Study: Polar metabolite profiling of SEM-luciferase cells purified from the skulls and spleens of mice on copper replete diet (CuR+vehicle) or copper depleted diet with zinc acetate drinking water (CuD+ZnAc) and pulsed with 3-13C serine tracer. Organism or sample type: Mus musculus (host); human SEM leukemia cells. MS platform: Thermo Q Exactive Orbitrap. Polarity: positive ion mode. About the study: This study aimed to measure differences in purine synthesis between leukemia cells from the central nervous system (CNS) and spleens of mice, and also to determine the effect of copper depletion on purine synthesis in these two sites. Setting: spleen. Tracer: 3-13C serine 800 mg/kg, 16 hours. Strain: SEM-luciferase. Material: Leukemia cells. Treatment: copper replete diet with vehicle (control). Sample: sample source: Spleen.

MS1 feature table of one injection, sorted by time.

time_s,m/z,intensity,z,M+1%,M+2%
121,680.409,4.6e5,-,-,-
121,415.189,4.6e5,-,-,-
121,190.049,4.6e5,-,-,-
121,509.278,4.4e5,-,-,-
121,321.228,4.0e5,-,-,-
121,829.489,3.8e5,-,-,-
121,466.300,3.7e5,-,-,-
121,350.289,3.6e5,-,-,-
121,300.205,3.5e5,-,-,-
121,72.489,3.2e5,-,-,-
122,632.351,1.3e6,1,41,-
122,266.165,1.3e6,-,-,-
122,824.452,1.0e6,1,44,-
122,360.164,1.0e6,-,-,-
122,482.294,9.5e5,-,-,-
122,452.251,8.1e5,-,-,-
122,308.268,7.9e5,-,-,-
122,366.281,5.6e5,-,-,-
122,390.713,5.5e5,-,-,-
122,527.626,5.4e5,-,-,-
123,427.336,1.1e6,-,-,-
123,548.329,8.6e5,-,-,-
123,649.227,6.8e5,-,-,-
123,542.301,6.0e5,-,-,-
123,720.405,5.7e5,-,-,-
123,118.065,4.9e5,-,-,-
123,465.759,4.7e5,-,-,-
123,247.221,4.7e5,-,-,-
123,250.057,4.4e5,-,-,-
123,254.205,3.7e5,-,-,-
124,198.184,9.7e5,-,-,-
124,346.690,5.6e5,-,-,-
126,214.178,1.3e6,-,-,-
126,335.208,9.4e5,-,-,-
126,163.075,8.5e5,-,-,-
126,636.382,5.7e5,-,-,-
126,424.143,5.3e5,-,-,-
126,180.174,5.2e5,-,-,-
126,452.753,4.3e5,-,-,-
126,578.303,3.7e5,-,-,-
